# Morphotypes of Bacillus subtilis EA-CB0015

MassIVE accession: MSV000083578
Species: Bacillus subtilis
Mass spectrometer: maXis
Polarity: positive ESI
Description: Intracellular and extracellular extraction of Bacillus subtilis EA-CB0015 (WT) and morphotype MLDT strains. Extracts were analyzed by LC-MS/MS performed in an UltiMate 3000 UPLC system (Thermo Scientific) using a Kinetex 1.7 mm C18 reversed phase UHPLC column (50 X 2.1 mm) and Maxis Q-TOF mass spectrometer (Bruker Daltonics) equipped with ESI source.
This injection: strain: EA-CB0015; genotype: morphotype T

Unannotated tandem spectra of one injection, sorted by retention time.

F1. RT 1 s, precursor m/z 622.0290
125.994:13 204.983:11 245.934:14 247.931:13 248.982:8 254.923:14 269.929:12 285.949:12 287.947:15 289.942:19 291.933:10 292.923:8 316.935:8 331.952:25 351.961:26 352.959:8 352.979:10 353.931:9 354.940:9 371.962:12 373.966:19 393.975:39 413.982:36 415.967:21 416.942:9 447.676:9 455.986:40 457.981:17 475.990:28 477.993:78 478.993:10 540.005:141 541.005:20 558.013:73 559.012:20 622.028:999

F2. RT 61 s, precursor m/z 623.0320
208.966:95 225.921:126 247.927:94 248.981:113 269.934:361 274.923:106 289.947:140 291.938:116 309.953:253 311.946:132 331.959:171 332.942:98 333.944:142 350.942:95 351.955:145 371.954:93 373.964:94 391.960:121 393.969:432 394.972:149 396.953:113 413.978:289 415.968:387 455.987:176 457.974:270 475.994:460 477.999:344 478.982:133 494.006:188 539.961:214 540.008:999 541.013:165 557.956:103 558.013:542 602.027:136 623.030:676

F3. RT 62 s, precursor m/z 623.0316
125.992:37 247.933:38 269.937:33 287.946:42 289.943:87 290.926:33 291.937:40 309.948:38 311.943:36 329.957:51 331.952:134 333.947:50 351.959:83 352.943:43 353.957:56 373.963:51 391.972:35 393.970:250 395.964:42 413.976:156 415.970:142 455.987:191 457.984:53 475.992:252 477.990:426 478.993:50 540.006:999 541.008:118 558.016:341 559.018:37 623.032:889

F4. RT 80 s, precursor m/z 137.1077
98.083:56 116.970:70 121.047:51 121.079:54 123.092:77 135.091:106 137.105:999

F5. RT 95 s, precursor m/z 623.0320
269.937:52 274.930:30 287.948:40 289.943:70 290.927:37 291.939:45 292.925:31 309.951:30 311.949:36 329.956:37 331.954:119 333.952:43 349.962:35 351.960:89 353.955:38 373.962:51 393.970:226 395.967:48 413.976:139 415.972:129 455.986:192 457.984:70 475.994:225 477.989:394 478.987:51 540.006:999 541.008:116 558.016:358 559.023:34 623.032:855

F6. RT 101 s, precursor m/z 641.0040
224.141:81 231.115:86 242.059:77 243.008:72 270.091:72 376.161:82 397.195:77 412.113:75 500.000:81 518.010:116 540.014:166 582.012:204 601.944:83 602.023:999 603.032:384 621.029:87

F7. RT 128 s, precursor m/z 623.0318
287.947:47 289.943:88 290.926:45 291.936:41 329.957:40 331.954:120 333.948:51 351.959:107 352.946:35 353.955:45 373.965:43 391.971:36 393.970:245 395.966:46 413.976:157 415.973:151 455.987:216 457.982:56 475.994:245 477.989:415 478.990:44 540.006:999 541.008:124 558.016:341 559.018:41 623.032:923

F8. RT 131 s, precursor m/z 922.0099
151.971:24 232.920:23 268.096:23 283.067:25 301.068:18 302.026:29 438.205:20 540.863:19 627.148:19 665.140:19 677.852:22 677.981:35 799.088:28 922.015:999

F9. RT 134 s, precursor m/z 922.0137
146.066:20 287.081:22 301.071:344 302.071:50 304.121:20 352.156:22 601.142:21 622.036:21 637.914:28 641.303:23 644.902:34 659.822:22 677.978:22 678.971:39 702.718:23 735.166:21 775.272:24 789.977:39 922.013:999

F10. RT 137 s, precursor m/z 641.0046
112.119:79 126.052:61 166.049:61 185.091:92 188.008:64 195.087:54 198.127:76 208.102:62 215.085:55 215.123:66 230.110:56 246.186:71 249.086:59 287.107:60 302.102:57 365.121:59 380.084:54 420.101:67 421.041:65 426.234:58 436.062:67 453.209:75 487.272:56 488.976:59 501.651:61 512.258:75 518.664:65 540.012:68 579.230:60 582.029:66 602.020:999 603.026:145 604.029:69 617.973:60 638.969:54 641.005:87

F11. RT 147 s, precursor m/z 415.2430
98.061:82 110.075:101 129.069:114 129.102:557 132.104:130 133.063:219 140.072:90 143.116:135 175.121:116 182.127:107 183.153:91 187.105:299 200.141:275 210.120:83 215.101:112 226.083:147 228.169:271 240.132:208 242.149:289 243.138:170 244.093:999 245.098:89 256.110:145 257.157:155 260.162:188 269.185:88 275.168:93 280.133:116 285.158:107 298.140:102 338.227:87 343.165:266 351.196:89 371.234:83 388.250:311 389.253:111

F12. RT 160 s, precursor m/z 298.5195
96.081:77 113.064:48 120.084:68 121.091:50 126.053:59 129.105:386 130.100:60 133.061:96 138.090:68 141.103:151 144.079:58 147.116:112 148.115:57 152.104:51 156.103:353 166.092:66 169.133:302 173.089:75 184.094:61 185.099:84 197.104:82 201.122:721 202.127:135 211.091:129 211.141:56 226.120:67 226.154:313 227.134:108 227.161:84 229.160:68 239.077:79 244.166:999 245.168:80 263.138:71 283.107:211 286.165:53
